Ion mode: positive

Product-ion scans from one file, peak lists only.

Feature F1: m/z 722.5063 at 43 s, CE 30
[
226.8338|146
226.8452|885
226.8508|999
226.8627|216
722.5056|389
]

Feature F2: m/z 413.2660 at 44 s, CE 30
[
226.8423|361
226.8541|441
226.8566|133
226.8604|186
413.2658|999
]

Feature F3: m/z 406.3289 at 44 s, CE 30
[
226.8383|18
226.8453|105
226.8512|18
226.8545|76
226.8609|23
360.3237|173
406.3290|999
]

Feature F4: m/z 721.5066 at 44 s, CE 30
[
226.8392|685
226.8572|999
721.5023|385
]

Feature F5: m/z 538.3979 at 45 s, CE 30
[
226.8366|177
226.8544|698
538.3981|999
]

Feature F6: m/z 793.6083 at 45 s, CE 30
[
130.1590|999
131.1623|230
226.8429|108
226.8465|127
226.8510|141
793.6139|86
]

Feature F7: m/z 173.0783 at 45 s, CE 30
[
57.0698|13
86.0599|13
146.0709|14
173.0785|999
]

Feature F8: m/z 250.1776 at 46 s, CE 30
[
81.0699|367
226.8435|276
226.8461|340
226.8560|271
250.1777|999
]

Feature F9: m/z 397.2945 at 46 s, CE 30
[
121.0647|256
226.8487|999
271.1541|410
352.3584|619
]

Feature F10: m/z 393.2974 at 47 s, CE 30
[
113.0596|193
114.0630|104
226.8413|51
226.8457|77
226.8490|170
226.8592|32
393.2973|999
]

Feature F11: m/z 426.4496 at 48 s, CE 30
[
226.8557|189
381.3922|689
426.4498|999
]

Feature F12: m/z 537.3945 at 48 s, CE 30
[
226.8403|44
226.8430|38
226.8459|39
226.8491|107
226.8555|96
226.8589|17
281.2953|29
282.2791|137
299.3056|17
300.0624|20
537.3949|999
]

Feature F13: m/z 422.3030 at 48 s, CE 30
[
226.8423|821
226.8584|504
422.3033|999
]

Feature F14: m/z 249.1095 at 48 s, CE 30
[
226.8421|194
226.8589|143
249.1103|999
]

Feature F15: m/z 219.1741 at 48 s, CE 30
[
203.1435|159
219.1741|999
]

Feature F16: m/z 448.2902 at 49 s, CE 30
[
129.0185|123
226.8388|297
226.8493|214
226.8543|999
226.8569|470
]

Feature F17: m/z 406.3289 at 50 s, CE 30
[
226.8453|76
226.8496|38
226.8544|39
226.8598|20
226.8635|17
360.3237|159
406.3291|999
]

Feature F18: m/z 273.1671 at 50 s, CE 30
[
226.8439|145
273.1671|999
]

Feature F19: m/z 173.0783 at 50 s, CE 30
[
57.0698|16
146.0709|22
173.0785|999
]

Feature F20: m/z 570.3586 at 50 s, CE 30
[
89.0598|624
133.0859|268
226.8469|999
561.8451|354
]

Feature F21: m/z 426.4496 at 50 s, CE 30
[
226.8519|662
381.3923|952
426.4504|999
]

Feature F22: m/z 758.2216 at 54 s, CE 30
[
91.0576|204
149.0450|147
226.8368|338
226.8544|945
299.0616|421
359.0282|169
503.1094|137
758.2227|999
]

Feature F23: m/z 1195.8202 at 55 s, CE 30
[
132.8702|60
163.1118|226
219.1743|360
220.1777|90
226.8494|180
563.2274|153
564.2312|100
619.2901|74
620.2940|65
675.3528|81
676.3572|82
731.4153|74
732.4192|104
1195.8212|999
]

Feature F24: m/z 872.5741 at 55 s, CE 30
[
96.9536|54
226.8457|45
226.8556|45
263.0468|36
375.1720|63
460.2236|70
461.2309|75
462.2366|38
533.2549|169
534.2580|250
592.2678|71
593.2739|295
594.2791|296
872.5757|999
]

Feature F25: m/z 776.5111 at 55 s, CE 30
[
114.0661|999
225.0428|18
226.8316|18
226.8451|143
226.8624|29
285.0093|34
299.0616|29
355.0703|31
359.0291|22
371.1007|40
445.1204|27
776.5078|109
]

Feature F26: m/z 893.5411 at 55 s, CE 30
[
453.1560|47
455.2078|86
467.1710|59
468.1786|27
481.1872|154
482.1915|188
510.2016|34
524.2193|19
539.2414|355
555.2238|424
583.2184|49
614.2372|148
615.2426|228
893.5447|999
]

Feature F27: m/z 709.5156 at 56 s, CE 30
[
226.8494|100
327.0781|188
328.0815|120
383.1406|200
384.1441|180
439.2033|151
440.2067|207
495.2658|234
496.2691|510
551.3282|118
552.3317|378
608.3942|182
664.4569|638
709.5128|999
]

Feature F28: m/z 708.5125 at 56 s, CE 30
[
226.8420|40
226.8453|53
226.8493|65
226.8535|57
226.8564|43
251.0467|29
327.0780|270
383.1406|346
439.2031|300
495.2657|631
551.3281|452
607.3907|197
663.4534|585
708.5076|999
]

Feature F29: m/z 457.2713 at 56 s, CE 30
[
226.8483|401
457.2692|999
]

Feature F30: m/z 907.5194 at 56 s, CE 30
[
226.8378|104
226.8551|261
441.1920|106
467.1719|96
468.1802|89
481.1501|88
495.1669|175
496.1713|177
541.2083|172
569.2032|748
597.1968|129
628.2172|145
629.2231|580
907.5197|999
]

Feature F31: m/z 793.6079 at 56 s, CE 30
[
130.1590|999
131.1622|177
226.8402|12
226.8493|32
226.8560|24
793.6096|86
]

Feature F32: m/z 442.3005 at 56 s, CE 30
[
119.0853|13
226.8432|60
226.8572|13
226.8595|21
381.3926|18
442.3007|999
]

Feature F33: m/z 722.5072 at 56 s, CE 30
[
226.8490|515
722.5046|999
]

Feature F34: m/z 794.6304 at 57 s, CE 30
[
114.0660|348
226.8386|301
226.8544|999
408.3089|160
409.3116|160
]

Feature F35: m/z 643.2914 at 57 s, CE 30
[
226.8379|36
226.8461|165
226.8505|153
226.8551|126
226.8618|29
643.2921|999
]

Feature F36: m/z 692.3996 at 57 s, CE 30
[
76.9338|55
76.9485|43
226.8399|47
226.8489|77
226.8519|65
226.8560|89
291.8051|21
308.8080|23
318.7921|34
336.8029|17
363.7895|64
381.8005|32
404.8159|32
692.4017|999
]

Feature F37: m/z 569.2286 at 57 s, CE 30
[
226.8387|80
226.8544|459
569.2281|999
]

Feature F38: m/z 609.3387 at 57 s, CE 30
[
226.8386|21
226.8420|39
226.8542|61
226.8594|29
497.2725|9
609.3396|999
]

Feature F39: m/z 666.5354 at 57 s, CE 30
[
74.0598|56
226.8412|20
226.8451|29
226.8489|38
226.8542|27
226.8584|15
311.2945|23
328.0811|15
329.0840|16
497.2725|40
498.2753|43
554.3375|15
610.4004|20
666.5352|999
]

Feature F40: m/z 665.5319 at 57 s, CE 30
[
73.9484|55
226.8440|41
226.8493|57
327.0780|42
328.0814|62
329.0840|31
384.1440|45
440.2064|49
441.2096|48
496.2691|105
497.2722|147
553.3348|60
609.3974|77
665.5329|999
]

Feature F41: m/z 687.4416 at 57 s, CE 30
[
73.0468|6
101.0405|10
157.0665|8
226.8380|5
226.8424|14
226.8458|23
226.8495|23
226.8534|20
226.8582|11
413.3073|9
414.3109|9
652.5395|21
687.4418|999
]

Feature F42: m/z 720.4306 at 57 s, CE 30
[
80.0485|47
80.0632|147
226.8419|45
226.8497|46
226.8543|79
291.8048|92
308.8076|104
318.7922|125
336.8030|75
359.8194|42
363.7898|280
381.8003|112
404.8162|182
720.4366|999
]

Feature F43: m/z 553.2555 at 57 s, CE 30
[
226.8501|142
419.1832|19
509.2793|18
553.2563|999
]

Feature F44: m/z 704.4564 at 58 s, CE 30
[
226.8495|24
660.2866|10
704.4601|999
]

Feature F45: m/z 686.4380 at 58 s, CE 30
[
101.0404|6
119.0854|7
226.8419|5
226.8454|7
226.8496|8
226.8538|7
413.3070|9
571.4714|12
651.5366|9
686.4387|999
]

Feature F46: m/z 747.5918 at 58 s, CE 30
[
83.0563|200
83.0662|50
226.8491|53
226.8539|47
747.5898|999
]

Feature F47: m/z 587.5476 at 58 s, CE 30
[
226.8480|31
250.1772|69
587.5483|999
]

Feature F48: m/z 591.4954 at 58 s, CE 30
[
226.8410|44
226.8571|42
591.4957|999
]

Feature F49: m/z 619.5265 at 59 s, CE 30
[
226.8404|19
226.8562|26
619.5270|999
]

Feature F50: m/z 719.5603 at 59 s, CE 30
[
79.9516|52
226.8400|21
226.8454|17
226.8559|30
291.8049|9
318.7919|11
363.7896|29
379.2631|6
381.8001|10
404.8163|7
407.2952|7
453.2988|12
481.3309|9
719.5605|999
]

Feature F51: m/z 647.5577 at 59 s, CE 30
[
71.9512|54
226.8491|52
545.2364|20
562.2365|12
591.2402|7
647.5583|999
]

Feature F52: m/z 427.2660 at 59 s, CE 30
[
226.8423|999
226.8596|554
]

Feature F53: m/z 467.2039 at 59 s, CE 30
[
51.9119|54
62.9818|90
198.9646|190
224.9444|7
226.8426|30
226.8585|15
242.9545|83
311.0899|122
355.0798|197
467.2048|999
]

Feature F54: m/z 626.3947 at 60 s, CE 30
[
89.0598|14
226.8426|37
226.8585|19
594.2457|10
626.3953|999
]

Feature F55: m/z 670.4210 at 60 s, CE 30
[
111.0415|9
119.0855|11
155.0676|7
226.8408|16
226.8572|17
331.1718|5
598.3287|7
653.4430|7
670.4214|999
]

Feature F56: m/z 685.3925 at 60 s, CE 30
[
226.8385|30
226.8542|101
685.3898|999
]

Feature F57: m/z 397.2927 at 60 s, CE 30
[
119.0855|131
194.1174|7
226.8405|10
226.8443|15
226.8504|22
226.8532|7
226.8566|13
226.8595|5
397.2913|999
]

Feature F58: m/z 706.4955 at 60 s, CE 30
[
87.0442|133
89.0598|376
103.0753|134
133.0859|140
226.8414|361
226.8539|104
226.8593|406
495.2662|150
663.4525|179
689.4691|186
706.4955|999
]

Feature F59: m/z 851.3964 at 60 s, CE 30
[
226.8494|99
437.1933|999
]

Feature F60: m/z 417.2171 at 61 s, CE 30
[
91.0542|17
119.0854|999
120.0888|622
121.0921|156
133.0648|14
226.8436|59
226.8470|44
226.8495|55
226.8529|73
226.8554|17
226.8591|22
284.2661|13
399.2141|34
417.2228|632
]

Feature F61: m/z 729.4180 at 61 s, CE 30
[
81.0469|55
89.0596|7
226.8491|59
729.4169|999
]

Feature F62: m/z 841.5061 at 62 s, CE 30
[
226.8557|152
427.3025|201
437.1932|999
]

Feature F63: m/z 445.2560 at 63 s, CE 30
[
119.0854|86
226.8438|215
226.8606|64
445.2558|999
]

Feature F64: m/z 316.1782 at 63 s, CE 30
[
201.1386|12
213.1021|14
214.1100|13
215.1541|15
226.1225|10
226.8488|16
227.1177|52
228.1255|11
229.1333|46
241.1328|8
243.1490|330
257.1639|10
301.1546|102
316.1779|999
]

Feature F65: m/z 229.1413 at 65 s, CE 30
[
60.0808|8
169.0759|13
187.0863|5
187.1117|9
193.1222|7
201.1274|9
202.0862|7
211.0863|14
211.1330|6
214.0736|10
226.8423|8
226.8493|11
226.8579|6
229.1409|999
]

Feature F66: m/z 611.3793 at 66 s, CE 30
[
126.0913|39
152.1069|34
180.1019|946
181.1099|28
182.1176|23
194.1175|999
226.8441|31
226.8495|110
226.8542|49
305.1861|347
306.0650|25
307.2016|25
319.2018|263
611.3810|268
]

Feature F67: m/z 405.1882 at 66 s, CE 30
[
144.0807|14
226.8490|44
229.0972|14
405.1887|999
]

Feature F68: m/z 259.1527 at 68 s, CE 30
[
62.9818|16
105.0335|25
154.9692|70
226.8503|44
259.1516|999
]

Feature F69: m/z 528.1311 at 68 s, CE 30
[
226.8562|450
289.0374|618
306.0641|999
]

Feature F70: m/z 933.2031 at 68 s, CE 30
[
131.0493|92
209.0806|64
226.1067|46
226.8328|60
226.8521|394
229.0163|125
289.0376|460
306.0641|999
323.0905|284
514.1378|48
531.1646|292
611.1203|167
628.1488|170
]

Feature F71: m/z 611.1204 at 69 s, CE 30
[
180.1018|473
226.8453|538
229.0163|186
289.0374|502
306.0640|999
323.0908|160
]

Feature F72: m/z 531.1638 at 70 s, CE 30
[
131.0489|140
226.8468|483
289.0373|330
306.0642|999
]

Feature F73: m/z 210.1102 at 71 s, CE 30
[
210.0777|348
210.1106|999
210.1593|61
210.1857|60
210.2048|65
]

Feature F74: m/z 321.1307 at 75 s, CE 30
[
226.8432|14
321.1308|999
]

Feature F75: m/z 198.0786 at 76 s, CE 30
[
153.1386|17
169.0761|27
170.0838|577
198.0787|999
]

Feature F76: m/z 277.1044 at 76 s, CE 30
[
226.8436|52
277.1046|999
]

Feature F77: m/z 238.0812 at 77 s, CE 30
[
67.0544|66
125.0153|999
151.0311|40
152.0264|85
154.0778|33
163.0310|169
165.0104|38
179.0623|466
189.0467|65
207.0393|59
207.0572|438
220.0888|456
221.0365|34
226.8556|31
]

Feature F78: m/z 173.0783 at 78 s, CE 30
[
173.0785|999
173.1071|130
173.1317|14
173.1646|14
173.1730|11
]

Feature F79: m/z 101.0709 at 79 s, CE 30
[
43.0179|25
56.0495|101
57.0529|27
58.0653|23
83.0687|18
84.0445|999
]

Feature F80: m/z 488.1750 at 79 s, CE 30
[
125.0153|338
130.0500|138
142.0777|45
163.0309|55
179.0439|118
179.0623|215
207.0387|218
207.0571|500
224.0654|319
224.0839|999
226.8458|213
226.8496|71
226.8622|41
265.1185|196
]

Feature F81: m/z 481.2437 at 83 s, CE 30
[
85.0285|55
173.0836|38
174.0914|59
180.1019|257
188.1069|999
199.0866|31
200.1069|585
201.1022|158
217.1334|942
226.8441|117
226.8494|91
226.8600|34
305.1875|42
356.1332|32
]

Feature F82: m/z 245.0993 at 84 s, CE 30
[
57.0699|56
116.0529|129
172.1157|92
199.0861|46
214.1102|59
226.8414|48
226.8582|81
230.1048|62
245.0992|999
]

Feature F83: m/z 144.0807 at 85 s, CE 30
[
117.0698|37
144.0807|999
]

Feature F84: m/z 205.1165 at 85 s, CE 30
[
142.0778|10
144.0807|999
170.0725|11
]

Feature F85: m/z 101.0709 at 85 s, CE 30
[
43.0178|41
55.0543|25
56.0495|114
57.0335|19
57.0529|35
58.0651|80
59.0492|16
59.0604|27
59.0685|120
83.0492|21
83.0685|26
84.0445|999
]

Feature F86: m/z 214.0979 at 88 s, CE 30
[
170.0838|39
171.0873|158
198.0787|87
199.0824|999
]

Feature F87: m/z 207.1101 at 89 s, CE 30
[
85.0284|85
207.1104|999
]

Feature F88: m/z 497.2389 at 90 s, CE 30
[
162.0554|74
186.0910|76
190.0863|151
226.8422|340
226.8527|216
226.8567|244
226.8599|183
233.1284|999
321.1096|130
497.2373|123
]

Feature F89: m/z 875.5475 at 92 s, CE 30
[
213.1021|999
226.8374|134
226.8419|399
226.8468|245
226.8544|583
226.8599|236
]

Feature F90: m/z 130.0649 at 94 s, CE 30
[
57.0700|19
74.0965|23
84.0445|999
84.0808|18
130.0648|140
]

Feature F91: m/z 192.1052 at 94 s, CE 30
[
61.0107|115
69.0699|575
73.0649|103
97.0648|137
98.0964|44
115.0753|277
119.0491|105
136.0759|53
146.0600|36
149.1073|90
164.0707|68
174.1488|88
175.0787|948
192.1021|999
]
